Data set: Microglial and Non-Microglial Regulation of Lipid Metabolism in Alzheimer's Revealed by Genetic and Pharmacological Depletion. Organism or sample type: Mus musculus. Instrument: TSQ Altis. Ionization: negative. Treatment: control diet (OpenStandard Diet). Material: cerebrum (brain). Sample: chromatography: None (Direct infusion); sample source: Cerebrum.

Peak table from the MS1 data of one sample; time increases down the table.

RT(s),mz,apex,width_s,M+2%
6,552.1,5.7e4,8,-
6,619.3,1.1e5,4,-
6,668.4,8.8e4,4,-
6,616.1,8.3e4,9,-
6,918.6,6.8e4,7,-
6,636.8,5.7e4,7,-
6,902.0,4.6e4,4,-
6,642.4,4.6e4,3,-
6,905.8,4.4e4,5,-
7,571.4,1.2e5,7,-
7,593.1,1.0e5,5,-
7,704.9,9.2e4,5,-
7,628.7,9.1e4,3,-
7,650.8,8.8e4,5,-
7,875.3,8.0e4,5,-
7,651.8,7.9e4,8,-
7,932.7,7.5e4,5,-
7,660.8,6.4e4,5,-
7,513.3,5.1e4,3,-
7,592.2,5.0e4,8,-
7,908.6,4.9e4,2,-
7,840.1,1.3e5,2,-
7,772.8,1.0e5,6,-
7,689.5,9.6e4,14,-
7,996.6,7.9e4,7,-
7,742.8,7.9e4,4,-
7,650.3,7.8e4,3,-
7,824.0,7.2e4,3,-
7,510.3,6.9e4,3,-
7,900.7,6.8e4,14,-
8,761.7,1.1e5,7,-
8,801.1,8.4e4,8,-
8,899.8,7.3e4,6,-
8,799.1,4.3e4,3,-
8,757.1,1.0e5,4,-
8,659.7,8.5e4,3,-
8,853.6,7.6e4,3,-
8,508.4,7.1e4,7,-
8,940.5,6.7e4,9,-
8,927.9,6.6e4,7,-
8,672.1,5.9e4,6,-
8,958.4,5.8e4,5,-
8,992.7,5.7e4,5,-
8,869.6,5.6e4,3,-
8,946.4,5.5e4,3,-
9,693.3,1.9e5,5,-
9,845.6,1.2e5,5,-
9,702.4,1.1e5,4,-
9,813.0,1.1e5,5,-
9,803.5,1.0e5,7,-
9,613.0,8.9e4,2,-
9,663.1,8.7e4,5,-
9,843.1,8.5e4,3,-
9,897.7,8.4e4,9,-
9,655.5,8.0e4,8,-
9,913.5,7.6e4,4,-
9,883.0,7.3e4,4,-
9,954.3,6.8e4,4,-
9,622.6,6.5e4,8,-
9,800.7,9.3e4,8,-
9,896.7,8.3e4,5,-
9,621.5,7.9e4,12,-
9,755.9,7.6e4,7,-
9,637.4,7.4e4,11,-
9,881.7,7.3e4,4,-
9,663.9,6.6e4,6,-
9,567.5,5.9e4,4,-
10,740.6,1.1e5,6,-
10,598.0,9.8e4,7,-
10,719.5,8.7e4,11,-
10,922.5,8.2e4,6,-
10,881.4,8.2e4,5,-
10,511.5,7.2e4,6,-
10,901.2,7.0e4,8,-
10,895.4,6.2e4,9,-
10,912.4,5.7e4,6,-
10,994.9,5.0e4,15,-
10,778.0,1.4e5,6,-
10,524.4,1.2e5,3,-
10,841.6,1.0e5,11,-
10,785.1,8.3e4,4,-
10,731.9,8.2e4,11,-
10,955.3,6.5e4,10,-
10,636.3,6.2e4,6,-
10,906.4,6.2e4,3,-
10,909.2,6.1e4,6,-
10,917.3,5.6e4,7,-
10,962.8,4.6e4,2,-
11,799.6,1.2e5,9,-
11,699.8,9.6e4,7,-
11,505.6,9.2e4,6,-
11,667.8,8.9e4,5,-
11,815.8,8.5e4,4,-
11,932.3,7.9e4,4,-
11,653.4,7.9e4,16,-
11,946.7,7.0e4,2,-
11,902.4,6.9e4,3,-
11,915.2,6.9e4,7,-
11,998.7,5.7e4,9,-
11,828.7,5.4e4,3,-
